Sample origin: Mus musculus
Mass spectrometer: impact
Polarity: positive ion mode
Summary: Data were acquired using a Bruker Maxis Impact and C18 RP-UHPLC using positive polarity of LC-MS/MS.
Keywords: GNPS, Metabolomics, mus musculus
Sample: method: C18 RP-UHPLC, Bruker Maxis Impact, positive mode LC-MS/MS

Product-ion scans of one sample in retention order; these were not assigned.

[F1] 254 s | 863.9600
Product m/z,INTENSITY
244.1281,100
223.1542,35
245.1276,26
120.0799,24
201.1213,24
110.0707,19
300.1911,16
251.1487,16
365.2103,14
655.3500,14
337.2241,13
754.3821,13
738.8779,13
147.0754,12

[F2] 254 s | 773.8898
Product m/z,INTENSITY
295.1425,100
747.3756,98
676.3622,97
746.8741,95
345.1581,91
732.3707,88
731.8694,87
393.1790,83
375.1682,83
264.1215,74
351.2009,72
267.1478,71
326.1693,69
373.1527,68

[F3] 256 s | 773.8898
Product m/z,INTENSITY
295.1421,100
267.1473,70
473.2730,49
394.2099,46
120.0801,45
326.1687,23
227.1011,23
296.1452,21
245.1268,21
217.1317,21
474.2762,19
345.1583,18
676.3613,18
747.3747,17

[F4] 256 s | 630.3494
Product m/z,INTENSITY
229.1530,100
187.1065,31
110.0704,14
458.1848,12
230.1565,11
215.1007,11
571.2678,9
344.1423,7
251.1485,7
607.3157,6
244.0909,6
365.1918,5
494.2330,5
223.1543,5

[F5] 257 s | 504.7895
Product m/z,INTENSITY
136.0744,100
193.0962,20
249.1582,17
137.0777,10
86.0963,7
221.0905,7
334.1725,7
258.1076,5
120.0801,5
253.1645,5
277.1526,4
371.1902,4
119.0492,4
233.1622,4

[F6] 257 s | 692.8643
Product m/z,INTENSITY
267.1475,100
295.1423,96
120.0800,87
676.3624,48
394.2102,29
326.1692,29
227.1012,28
268.1512,21
296.1454,21
677.3654,20
351.2006,19
217.1321,17
245.1268,16
450.2687,11

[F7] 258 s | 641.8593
Product m/z,INTENSITY
136.0747,100
249.1581,47
334.1734,19
277.1529,16
543.3575,10
137.0779,9
250.1610,8
86.0963,7
193.0965,6
371.1904,6
221.0906,5
302.2157,5
285.1910,5
258.1070,4

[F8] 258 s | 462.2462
Product m/z,INTENSITY
120.0800,100
295.1416,39
267.1470,39
227.1008,33
199.1072,23
204.1324,21
351.2005,17
217.1322,17
326.1682,12
394.2081,12
121.0837,10
129.1019,10
245.1260,10
147.1111,9

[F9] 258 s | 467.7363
Product m/z,INTENSITY
345.1426,100
120.0800,71
183.1476,39
219.0782,27
171.0751,22
339.2006,18
346.1466,14
211.1440,14
410.2399,9
136.0747,9
129.1004,7
172.0768,7
132.1026,7
86.0964,6

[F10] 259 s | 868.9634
Product m/z,INTENSITY
229.1533,100
841.9476,20
842.4503,19
826.9427,17
827.4442,17
295.1612,16
258.1428,14
230.1559,14
265.1524,12
842.9500,11
860.4591,11
439.2892,11
859.9573,9
323.1596,8

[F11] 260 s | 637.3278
Product m/z,INTENSITY
136.0747,100
249.1587,45
334.1736,19
277.1522,16
86.0967,12
543.3569,8
371.1903,7
221.0898,7
250.1615,6
137.0778,6
193.0960,6
243.1334,5
302.2160,4
258.1067,4

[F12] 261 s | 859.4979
Product m/z,INTENSITY
859.4968,100
258.1068,82
230.1117,69
169.1324,68
197.1273,54
730.9474,53
850.9943,51
731.4491,50
850.4926,47
231.1685,41
437.2011,40
615.8676,38
441.3046,38
240.0966,37

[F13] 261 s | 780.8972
Product m/z,INTENSITY
295.1422,100
267.1475,75
345.1581,67
739.3777,60
120.0798,58
375.1676,52
754.3828,51
690.3768,51
753.8810,50
218.1485,49
227.1011,49
738.8756,48
393.1795,47
264.1211,47

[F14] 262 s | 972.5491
Product m/z,INTENSITY
473.2725,100
474.2752,48
397.2422,29
496.3095,28
969.5761,25
968.5736,17
298.1742,13
828.4561,13
497.3126,12
828.9562,11
398.2448,9
970.5815,9
200.1378,9
475.2786,9

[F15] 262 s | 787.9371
Product m/z,INTENSITY
229.1532,100
187.1429,67
215.1377,27
230.1563,14
431.2108,8
188.1457,8
787.9368,7
607.3154,5
316.1844,5
251.1485,5
439.2881,5
494.2332,5
110.0707,4
217.0805,4

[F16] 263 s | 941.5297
Product m/z,INTENSITY
941.5295,100
292.1275,65
421.1694,55
136.0747,36
441.3047,23
181.0959,22
730.9474,22
730.3718,19
825.9476,18
826.4492,16
731.4486,16
882.4891,15
882.9904,14
231.1688,13

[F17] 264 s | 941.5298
Product m/z,INTENSITY
941.5298,100
292.1274,81
421.1695,67
136.0747,45
181.0960,28
441.3050,27
730.9481,23
730.3727,21
825.9479,20
731.4489,18
826.4496,17
231.1689,17
882.4886,16
617.2894,16

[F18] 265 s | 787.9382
Product m/z,INTENSITY
229.1536,100
187.1429,66
215.1375,23
230.1561,13
110.0708,8
431.2126,8
251.1481,8
341.1813,7
188.1444,7
183.1474,7
316.1852,6
223.1545,5
217.0807,5
439.2869,5

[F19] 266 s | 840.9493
Product m/z,INTENSITY
475.2194,100
227.1011,93
583.3202,92
624.3683,83
326.1694,56
296.1953,52
525.3000,41
606.3571,39
584.3232,33
395.2624,33
455.2632,30
625.3704,29
409.2072,28
199.1065,27

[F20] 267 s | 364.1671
Product m/z,INTENSITY
120.0797,100
326.1431,51
103.0528,18
121.0835,13
317.1353,9
285.1264,8
349.1422,8
275.1241,5
262.1208,5
219.1488,4
235.0919,4
294.1296,3
253.1950,3
286.1146,3

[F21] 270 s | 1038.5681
Product m/z,INTENSITY
714.8786,100
715.3785,86
653.3593,68
245.1129,50
1032.5984,44
583.3192,43
638.3462,40
453.2414,40
715.8795,38
721.8845,35
340.1596,33
640.3585,30
428.2119,28
827.4245,27

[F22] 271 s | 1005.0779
Product m/z,INTENSITY
1005.0788,100
647.3354,67
292.1272,53
227.1739,44
342.2375,43
421.1695,39
136.0749,31
518.2945,26
648.3383,26
199.1798,23
258.1072,19
390.2355,19
636.3522,18
534.2536,18

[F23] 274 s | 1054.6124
Product m/z,INTENSITY
1054.6125,100
647.3358,50
292.1274,29
227.1741,27
421.1695,26
441.3047,24
518.2944,19
648.3384,18
136.0746,18
199.1791,14
534.2522,14
390.2365,13
939.5316,13
956.5388,13

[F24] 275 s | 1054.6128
Product m/z,INTENSITY
1054.6116,100
647.3361,63
292.1276,36
421.1695,34
227.1741,34
441.3045,28
136.0749,23
518.2943,23
648.3381,22
199.1792,19
534.2520,18
390.2367,18
258.1071,16
956.5389,14

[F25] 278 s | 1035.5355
Product m/z,INTENSITY
640.3633,100
392.1910,56
323.1693,38
491.2587,34
410.2012,34
641.3658,33
120.0806,22
395.2264,21
526.2662,20
295.1397,16
543.3119,15
393.1926,14
226.1174,13
922.4531,13

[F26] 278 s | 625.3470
Product m/z,INTENSITY
622.0246,100
623.0277,23
540.0014,13
477.9853,5
558.0125,4
475.9904,3
393.9671,3
455.9851,2
541.0066,2
413.9738,2
415.9687,1
331.9521,1
351.9608,1

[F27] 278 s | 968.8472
Product m/z,INTENSITY
475.2189,100
583.3199,98
227.1014,64
326.1678,53
638.3473,44
453.2423,42
296.1948,38
455.2617,35
584.3223,30
342.1809,30
761.3788,29
120.0799,27
340.1593,25
476.2203,24

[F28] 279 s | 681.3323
Product m/z,INTENSITY
227.1007,100
199.1072,45
543.2587,41
403.1609,38
573.2654,37
120.0796,32
245.1271,30
375.1687,27
326.1703,27
502.2312,27
265.1514,25
345.1576,24
471.2157,24
472.2218,24

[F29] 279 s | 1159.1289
Product m/z,INTENSITY
475.2195,100
1057.5308,65
583.3208,52
896.8394,39
227.1017,36
1058.5347,35
1032.6002,33
326.1694,32
897.1735,31
828.4578,29
340.1599,28
896.5049,26
638.3455,26
828.9573,25

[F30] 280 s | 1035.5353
Product m/z,INTENSITY
640.3621,100
392.1905,67
323.1706,48
491.2579,34
410.2036,33
641.3639,33
120.0796,29
526.2663,22
635.8494,21
395.2248,20
636.3521,20
295.1400,18
673.3319,17
296.1596,16

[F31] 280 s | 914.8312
Product m/z,INTENSITY
583.3206,100
475.2191,96
653.3569,80
227.1019,80
453.2438,59
326.1693,50
340.1599,48
455.2620,41
638.3447,36
584.3229,36
654.3611,29
342.1784,29
249.1249,27
226.1176,27

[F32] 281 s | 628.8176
Product m/z,INTENSITY
120.0801,100
295.1419,38
223.1061,35
267.1468,33
227.1016,33
326.1690,20
245.1258,19
394.2119,16
217.1320,15
471.2216,14
199.1073,12
268.1527,11
296.1458,11
121.0830,10

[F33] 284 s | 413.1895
Product m/z,INTENSITY
120.0799,100
399.6762,33
400.1779,18
103.0540,16
358.1587,14
335.1580,13
326.1427,13
121.0837,10
335.6565,7
358.6570,6
349.1505,5
285.1250,5
222.1028,4
287.1295,4

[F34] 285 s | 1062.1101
Product m/z,INTENSITY
505.2623,100
749.3816,91
326.1693,48
750.3833,29
227.1015,29
570.2891,27
820.4177,26
471.2224,23
506.2657,22
887.4597,19
562.2982,18
245.1260,18
217.1326,15
279.1678,14

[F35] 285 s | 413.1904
Product m/z,INTENSITY
120.0801,100
399.6767,28
400.1794,20
326.1421,15
103.0543,10
358.1539,10
335.1581,9
222.1047,8
400.6805,6
121.0807,6
349.1514,6
236.1084,5
340.1411,5
283.1258,4

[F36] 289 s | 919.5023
Product m/z,INTENSITY
583.3206,100
227.1012,73
453.2443,70
653.3552,56
340.1607,54
326.1668,52
455.2607,48
489.2365,45
638.3470,35
164.0729,34
584.3199,33
263.1394,32
197.1274,30
226.1169,30

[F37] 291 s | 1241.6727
Product m/z,INTENSITY
1131.5668,100
441.3049,97
1151.6846,97
864.4439,93
864.9447,90
649.3175,89
730.9468,83
1131.0642,83
734.3666,81
1241.6733,81
807.9036,80
808.4046,78
920.9857,77
734.8705,70

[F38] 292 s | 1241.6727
Product m/z,INTENSITY
441.3040,100
1151.6816,88
864.9466,80
1131.5701,75
730.9476,75
731.4482,69
864.4443,67
1131.0629,65
807.9012,61
734.3673,60
649.3184,60
921.4890,59
920.9851,56
1241.6755,56

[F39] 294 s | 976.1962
Product m/z,INTENSITY
263.0685,100
231.1690,93
183.1484,78
136.0748,74
169.1324,64
339.2007,62
473.2043,60
672.2966,59
441.3044,58
182.0439,57
819.3641,53
211.1426,52
932.4465,51
197.1268,50

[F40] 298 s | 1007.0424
Product m/z,INTENSITY
475.2191,100
583.3203,88
227.1015,66
300.1898,52
340.1596,51
326.1687,49
638.3465,39
455.2610,33
201.1222,32
584.3228,30
453.2435,30
342.1791,28
476.2220,25
249.1244,24

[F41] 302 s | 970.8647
Product m/z,INTENSITY
231.1689,100
339.2010,87
656.3037,62
441.3047,59
211.1426,52
916.4536,50
344.1257,48
219.0783,48
183.1480,48
803.3707,46
410.2382,45
136.0746,45
670.3881,43
730.9480,43

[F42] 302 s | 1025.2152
Product m/z,INTENSITY
730.9478,100
441.3044,94
231.1691,94
136.0748,88
764.3260,87
421.1700,85
731.4483,85
292.1280,80
355.0945,80
258.1074,71
339.2017,68
197.1269,64
169.1329,63
410.2379,62

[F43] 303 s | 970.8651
Product m/z,INTENSITY
231.1688,100
339.2010,90
656.3034,64
441.3045,57
211.1428,54
183.1480,54
916.4543,52
670.3884,50
136.0746,49
219.0783,49
803.3704,48
410.2380,47
344.1252,46
169.1325,46

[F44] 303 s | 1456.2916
Product m/z,INTENSITY
1456.2950,100
1029.5367,33
916.4537,29
656.3032,24
803.3705,23
339.2008,20
1151.6858,20
1030.5400,18
441.3045,16
917.4567,14
1192.5973,14
1152.6876,13
1449.6971,11
804.3737,10

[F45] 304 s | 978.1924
Product m/z,INTENSITY
231.1686,100
339.2009,86
219.0783,82
183.1481,68
344.1254,56
211.1425,56
896.1707,52
441.3043,50
410.2381,43
656.3033,42
247.0730,39
896.5029,38
895.8370,35
730.9476,35

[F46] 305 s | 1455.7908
Product m/z,INTENSITY
1455.7927,100
1029.5366,31
916.4537,30
656.3032,26
803.3707,25
339.2009,22
1151.6847,20
1030.5400,19
441.3046,16
917.4565,15
1152.6881,13
1192.5980,12
410.2375,11
1449.6967,11

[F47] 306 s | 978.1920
Product m/z,INTENSITY
231.1687,100
339.2009,89
219.0784,80
183.1482,76
211.1427,59
344.1252,52
441.3047,52
896.1716,50
247.0723,43
656.3026,42
410.2363,40
896.5064,36
895.8369,36
169.1326,34

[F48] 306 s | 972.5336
Product m/z,INTENSITY
231.1687,100
339.2012,83
656.3034,57
441.3049,53
211.1430,50
219.0783,47
183.1480,47
803.3706,44
916.4543,44
344.1254,43
670.3885,43
136.0748,42
410.2382,42
730.9484,40

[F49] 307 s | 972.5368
Product m/z,INTENSITY
231.1690,100
339.2014,90
656.3030,58
441.3050,55
211.1430,53
183.1482,49
219.0785,48
344.1258,47
410.2382,47
136.0748,43
916.4532,43
670.3883,42
169.1328,41
803.3696,40

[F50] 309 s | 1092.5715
Product m/z,INTENSITY
392.1907,100
655.3657,94
640.3619,83
323.1695,73
491.2592,71
410.2025,65
187.1422,62
120.0801,46
407.1911,45
654.3757,40
641.3641,36
526.2640,33
338.1702,31
395.2271,30

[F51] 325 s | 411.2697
Product m/z,INTENSITY
411.2699,100
409.2554,26
355.2624,7
286.1438,6
147.1144,4
131.0836,4
299.1400,3
107.0885,3
273.1848,3

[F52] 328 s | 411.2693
Product m/z,INTENSITY
411.2693,100
409.2543,64
173.1268,3
133.1016,3
149.0925,2

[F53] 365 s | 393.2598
Product m/z,INTENSITY
393.2588,100
391.2426,23
379.3099,5

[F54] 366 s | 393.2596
Product m/z,INTENSITY
393.2599,100
391.2431,13
373.2236,5
175.1085,3

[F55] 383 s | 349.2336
Product m/z,INTENSITY
349.2335,100
347.2201,12
130.9986,7

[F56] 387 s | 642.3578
Product m/z,INTENSITY
339.2880,100
188.0906,39
558.3148,29
340.2912,24
559.3195,14
540.3052,12
206.1012,11
122.0602,9
152.0703,9
294.0746,9
220.0367,9
170.0807,8
140.0696,6
606.3378,6

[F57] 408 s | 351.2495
Product m/z,INTENSITY
351.2501,100
349.2340,55
209.1138,5
337.2042,5

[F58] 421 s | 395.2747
Product m/z,INTENSITY
395.2758,100
151.0732,29
393.2560,10
355.2026,5

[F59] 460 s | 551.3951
Product m/z,INTENSITY
374.2574,100
337.2042,74
374.7588,58
197.1190,35
206.1240,30
319.1928,19
149.0113,18
243.1423,17
131.0011,16
375.2605,16
338.2067,15
263.2363,9
355.2142,9
337.2730,8

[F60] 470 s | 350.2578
Product m/z,INTENSITY
331.2133,100
112.0275,65
149.0113,55
313.2036,52
223.0475,36
131.0006,34
332.2187,24
167.0217,20
295.1923,16
121.0317,11
95.0858,11
314.2061,11
231.1429,9
93.0195,8

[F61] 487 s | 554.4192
Product m/z,INTENSITY
376.2727,100
376.7743,58
339.2199,58
244.1505,45
357.2305,17
223.0480,15
377.2754,14
340.2226,11
321.2097,11
207.1324,10
112.0288,7
149.0113,7
339.2891,6
395.2446,6

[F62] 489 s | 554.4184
Product m/z,INTENSITY
376.2726,100
339.2196,71
376.7756,48
244.1506,41
340.3195,29
207.1332,22
357.2286,16
223.0476,14
321.2089,14
149.0120,13
340.2227,12
112.0289,11
131.0005,11
377.2721,11

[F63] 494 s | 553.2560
Product m/z,INTENSITY
553.2565,100
550.6292,11
340.3251,8
551.6310,5
283.2626,4
419.1811,4
119.0827,3
420.1911,3
551.3560,3

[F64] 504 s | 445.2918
Product m/z,INTENSITY
445.2920,100
151.0750,55
191.1059,14
165.0913,14
335.2590,9
177.0900,8
145.0842,8
167.0697,5
152.0794,5
205.1223,4
150.0665,4
400.3340,3
428.3282,3
163.1090,3

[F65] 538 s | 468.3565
Product m/z,INTENSITY
468.3575,100
186.0631,14
305.2834,7
306.2831,5
465.2941,5

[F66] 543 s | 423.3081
Product m/z,INTENSITY
423.3093,100
174.9889,12
313.2752,10
158.9949,7
185.0093,6
200.9926,6
189.0063,6
421.2350,5
177.0042,5
365.1041,5
145.0162,4
173.0073,4
145.0827,4
165.0904,4

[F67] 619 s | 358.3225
Product m/z,INTENSITY
219.1753,100
220.1787,22
203.1436,16
343.2990,15
273.2190,8
217.1607,6
301.2536,5
205.1610,5

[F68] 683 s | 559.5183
Product m/z,INTENSITY
559.5167,100
365.1060,3
